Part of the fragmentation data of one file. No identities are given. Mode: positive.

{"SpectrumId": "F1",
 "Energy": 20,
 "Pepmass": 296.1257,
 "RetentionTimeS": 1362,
 "MZ": [211.036, 214.917, 232.928, 250.939, 254.998, 255.944, 256.263, 296.126],
 "rel": [89, 407, 501, 134, 119, 91, 79, 10000]}

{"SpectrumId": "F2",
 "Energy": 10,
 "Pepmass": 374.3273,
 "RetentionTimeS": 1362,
 "MZ": [255.232, 374.327],
 "rel": [344, 10000]}

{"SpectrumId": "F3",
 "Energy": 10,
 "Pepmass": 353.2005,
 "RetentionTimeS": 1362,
 "MZ": [329.922, 335.239, 353.200],
 "rel": [83, 197, 10000]}

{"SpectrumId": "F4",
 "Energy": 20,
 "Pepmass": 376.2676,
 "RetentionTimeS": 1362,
 "MZ": [90.977, 232.928, 376.267],
 "rel": [135, 52, 10000]}

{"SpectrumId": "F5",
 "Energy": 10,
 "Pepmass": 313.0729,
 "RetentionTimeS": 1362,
 "MZ": [91.054, 149.023, 230.890, 248.901, 266.911, 271.916, 289.840, 290.839, 308.901, 313.073],
 "rel": [122, 64, 672, 1521, 308, 388, 221, 71, 158, 10000]}

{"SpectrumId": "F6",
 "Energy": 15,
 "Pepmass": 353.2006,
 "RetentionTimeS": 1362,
 "MZ": [259.085, 329.922, 335.240, 348.193, 353.200],
 "rel": [112, 52, 231, 76, 10000]}

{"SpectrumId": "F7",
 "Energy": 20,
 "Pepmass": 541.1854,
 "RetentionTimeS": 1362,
 "MZ": [251.102, 473.198, 491.208, 514.223, 541.185],
 "rel": [5464, 2230, 419, 83, 10000]}

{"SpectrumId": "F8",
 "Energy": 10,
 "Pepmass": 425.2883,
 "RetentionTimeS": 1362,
 "MZ": [288.922, 425.288],
 "rel": [338, 10000]}

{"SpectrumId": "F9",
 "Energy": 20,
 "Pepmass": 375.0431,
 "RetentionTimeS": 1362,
 "MZ": [255.232, 288.038, 290.053, 334.045, 357.135, 375.043],
 "rel": [151, 119, 66, 66, 81, 10000]}

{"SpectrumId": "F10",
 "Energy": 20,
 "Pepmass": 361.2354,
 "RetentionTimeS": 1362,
 "MZ": [80.948, 82.945, 90.977, 173.078, 184.028, 200.000, 202.039, 220.934, 226.998, 228.998, 229.995, 230.993, 232.928, 247.002, 261.966, 261.989, 268.984, 319.929, 320.929, 337.938, 361.235],
 "rel": [338, 199, 263, 219, 573, 76, 618, 220, 57, 53, 58, 1017, 155, 121, 134, 74, 192, 436, 55, 349, 10000]}

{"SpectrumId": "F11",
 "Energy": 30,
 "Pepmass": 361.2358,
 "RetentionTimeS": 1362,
 "MZ": [80.948, 90.977, 178.226, 206.929, 214.918, 232.929, 250.939, 274.868, 320.900, 343.226, 361.236],
 "rel": [191, 271, 80, 86, 278, 474, 85, 159, 181, 156, 10000]}

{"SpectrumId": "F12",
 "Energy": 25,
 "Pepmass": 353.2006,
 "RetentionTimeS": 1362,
 "MZ": [80.948, 232.929, 241.075, 259.086, 282.102, 306.906, 335.190, 335.239, 348.194, 353.200],
 "rel": [61, 58, 829, 1605, 175, 178, 598, 250, 172, 10000]}

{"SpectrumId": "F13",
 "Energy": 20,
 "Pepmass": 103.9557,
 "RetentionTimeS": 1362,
 "MZ": [58.065, 60.081, 60.958, 62.929, 72.009, 78.997, 81.015, 90.020, 92.040, 95.049, 97.008, 100.025, 103.956],
 "rel": [921, 234, 1708, 10000, 365, 257, 1697, 710, 166, 146, 626, 487, 766]}

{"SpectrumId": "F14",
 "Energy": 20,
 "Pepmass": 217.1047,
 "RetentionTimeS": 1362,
 "MZ": [217.105],
 "rel": [10000]}

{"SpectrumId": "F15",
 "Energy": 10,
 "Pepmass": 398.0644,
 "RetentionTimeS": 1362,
 "MZ": [271.154, 272.157, 318.107, 334.132, 358.096, 398.064],
 "rel": [615, 88, 438, 77, 409, 10000]}

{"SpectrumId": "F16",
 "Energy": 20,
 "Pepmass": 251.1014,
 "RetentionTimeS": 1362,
 "MZ": [81.070, 166.002, 209.117, 209.992, 251.101],
 "rel": [88, 56, 65, 66, 10000]}

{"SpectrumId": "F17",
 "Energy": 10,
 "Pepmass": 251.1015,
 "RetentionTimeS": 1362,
 "MZ": [81.070, 205.016, 209.117, 209.992, 228.002, 233.117, 251.101],
 "rel": [58, 107, 77, 271, 77, 55, 10000]}

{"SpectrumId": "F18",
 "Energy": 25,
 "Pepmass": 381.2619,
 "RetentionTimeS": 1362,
 "MZ": [80.948, 171.063, 173.079, 381.262],
 "rel": [159, 884, 230, 10000]}

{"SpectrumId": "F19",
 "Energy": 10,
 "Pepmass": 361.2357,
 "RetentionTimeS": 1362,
 "MZ": [80.948, 220.935, 230.993, 319.910, 319.930, 320.845, 320.928, 337.940, 361.235],
 "rel": [186, 504, 212, 223, 1049, 152, 149, 509, 10000]}

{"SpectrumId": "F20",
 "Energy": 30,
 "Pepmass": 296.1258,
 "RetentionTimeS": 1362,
 "MZ": [81.069, 84.959, 95.085, 109.101, 176.938, 194.949, 204.933, 211.036, 222.944, 226.954, 227.949, 231.982, 232.928, 245.960, 249.992, 250.939, 250.999, 254.998, 255.944, 273.008, 273.955, 296.126],
 "rel": [164, 385, 146, 106, 190, 137, 337, 312, 433, 120, 146, 185, 706, 244, 704, 1304, 145, 266, 228, 282, 573, 10000]}

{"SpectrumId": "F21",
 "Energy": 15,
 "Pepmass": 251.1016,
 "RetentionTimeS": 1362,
 "MZ": [205.016, 209.117, 209.992, 251.101],
 "rel": [70, 75, 175, 10000]}

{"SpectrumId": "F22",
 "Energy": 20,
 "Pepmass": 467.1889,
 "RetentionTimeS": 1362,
 "MZ": [126.021, 467.189],
 "rel": [198, 10000]}

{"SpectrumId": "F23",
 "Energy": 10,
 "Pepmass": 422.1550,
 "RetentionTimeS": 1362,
 "MZ": [380.987, 398.998, 399.071, 422.155],
 "rel": [83, 88, 62, 10000]}

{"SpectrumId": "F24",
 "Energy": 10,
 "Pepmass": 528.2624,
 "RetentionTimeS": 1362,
 "MZ": [89.058, 133.084, 177.111, 291.230, 403.232, 412.284, 430.294, 431.298, 448.305, 460.867, 528.263],
 "rel": [118, 301, 184, 161, 626, 127, 10000, 1818, 572, 134, 1495]}

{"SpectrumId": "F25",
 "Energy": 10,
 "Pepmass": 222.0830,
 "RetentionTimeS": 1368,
 "MZ": [75.885, 90.977, 91.026, 109.993, 149.023, 162.158, 180.967, 181.072, 194.092, 198.978, 199.016, 208.180, 208.191, 217.049, 222.085],
 "rel": [174, 302, 343, 288, 406, 326, 1300, 597, 826, 881, 1007, 271, 186, 378, 10000]}

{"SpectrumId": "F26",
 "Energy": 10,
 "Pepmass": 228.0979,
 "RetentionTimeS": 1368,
 "MZ": [80.948, 142.991, 145.954, 163.940, 163.965, 175.148, 177.956, 186.061, 186.923, 186.956, 186.981, 187.027, 193.158, 200.014, 204.933, 204.966, 205.038, 210.087, 211.169, 222.943, 223.955, 228.098],
 "rel": [627, 361, 668, 726, 1057, 758, 267, 837, 565, 4966, 1334, 383, 1018, 625, 904, 387, 532, 543, 592, 417, 258, 10000]}

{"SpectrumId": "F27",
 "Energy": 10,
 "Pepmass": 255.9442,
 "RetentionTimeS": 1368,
 "MZ": [80.921, 89.060, 122.058, 133.086, 167.085, 177.112, 192.010, 195.122, 210.021, 214.918, 215.007, 215.026, 217.042, 221.916, 232.928, 233.006, 233.018, 233.037, 239.149, 250.939, 255.944],
 "rel": [112, 264, 209, 588, 211, 134, 190, 120, 714, 374, 296, 156, 117, 122, 1964, 135, 238, 746, 10000, 7437, 748]}

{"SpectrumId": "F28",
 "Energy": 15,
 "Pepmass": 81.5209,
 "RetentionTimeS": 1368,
 "MZ": [54.034, 56.965, 70.013, 74.976, 79.018, 79.054],
 "rel": [256, 10000, 145, 137, 858, 102]}

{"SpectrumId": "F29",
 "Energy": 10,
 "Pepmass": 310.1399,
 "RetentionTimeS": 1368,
 "MZ": [66.952, 161.133, 230.932, 246.906, 268.919, 269.832, 269.916, 282.159, 282.836, 286.846, 286.933, 286.956, 287.842, 292.129, 310.140],
 "rel": [282, 713, 337, 512, 480, 445, 967, 289, 314, 514, 709, 392, 1100, 869, 10000]}

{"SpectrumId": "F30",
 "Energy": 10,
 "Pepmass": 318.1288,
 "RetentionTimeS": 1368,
 "MZ": [161.133, 233.022, 239.259, 254.844, 272.903, 273.765, 276.863, 276.880, 276.898, 277.026, 277.050, 277.101, 277.149, 277.860, 294.909, 295.091, 295.112, 295.158, 295.978, 305.926, 313.123, 318.128],
 "rel": [468, 198, 182, 211, 197, 181, 266, 189, 347, 227, 190, 212, 204, 465, 216, 282, 2177, 310, 191, 181, 2164, 10000]}

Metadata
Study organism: Homo sapiens
Title: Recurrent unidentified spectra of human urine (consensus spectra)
